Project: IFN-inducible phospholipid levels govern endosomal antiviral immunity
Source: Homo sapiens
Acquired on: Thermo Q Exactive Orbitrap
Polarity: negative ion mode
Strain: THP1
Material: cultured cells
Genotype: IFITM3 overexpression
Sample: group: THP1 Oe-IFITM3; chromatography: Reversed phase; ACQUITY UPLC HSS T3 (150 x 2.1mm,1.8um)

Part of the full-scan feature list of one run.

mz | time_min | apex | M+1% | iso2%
407.1889 | 15.14 | 8.1e4 | - | -
872.6433 | 15.14 | 8.0e4 | 55 | -
779.5768 | 15.14 | 5.7e4 | - | -
869.6796 | 15.14 | 3.5e4 | - | -
880.5350 | 15.14 | 3.2e4 | 42 | -
796.5940 | 15.14 | 2.3e4 | - | -
917.5844 | 15.14 | 2.1e4 | - | -
795.5996 | 15.14 | 2.0e4 | - | -
1445.9565 | 15.14 | 1.4e4 | 114 | -
494.3607 | 15.14 | 1.3e4 | - | -
718.5422 | 15.16 | 5.2e4 | 45 | -
409.4066 | 15.16 | 3.7e4 | - | -
814.5534 | 15.16 | 3.7e4 | - | -
940.5907 | 15.16 | 3.0e4 | 56 | -
842.5336 | 15.16 | 2.9e4 | - | -
475.1771 | 15.16 | 2.1e4 | - | -
894.5496 | 15.19 | 5.3e4 | 48 | -
856.6702 | 15.19 | 3.3e4 | - | -
982.6046 | 15.19 | 2.4e4 | - | -
860.5942 | 15.19 | 1.7e4 | - | -
926.5743 | 15.19 | 1.6e4 | - | -
379.2815 | 15.19 | 1.6e4 | - | -
760.6220 | 15.19 | 1.5e4 | - | -
393.2967 | 15.19 | 1.5e4 | - | -
196.9944 | 15.19 | 1.4e4 | - | -
268.1929 | 15.19 | 1.4e4 | - | -
619.4649 | 15.19 | 1.4e4 | - | -
405.3053 | 15.19 | 1.2e4 | - | -
919.7142 | 15.21 | 5.3e4 | - | -
730.5767 | 15.21 | 3.2e4 | - | -
879.6082 | 15.21 | 2.5e4 | - | -
921.7176 | 15.21 | 2.1e4 | - | -
1167.7862 | 15.21 | 2.0e4 | - | -
215.0517 | 15.21 | 1.6e4 | - | -
369.2423 | 15.21 | 1.5e4 | - | -
299.2602 | 15.21 | 1.2e4 | - | -
778.6018 | 15.23 | 9.5e4 | 40 | -
772.5887 | 15.23 | 8.6e4 | 48 | -
874.6563 | 15.23 | 7.3e4 | 49 | -
831.6355 | 15.23 | 6.6e4 | - | -
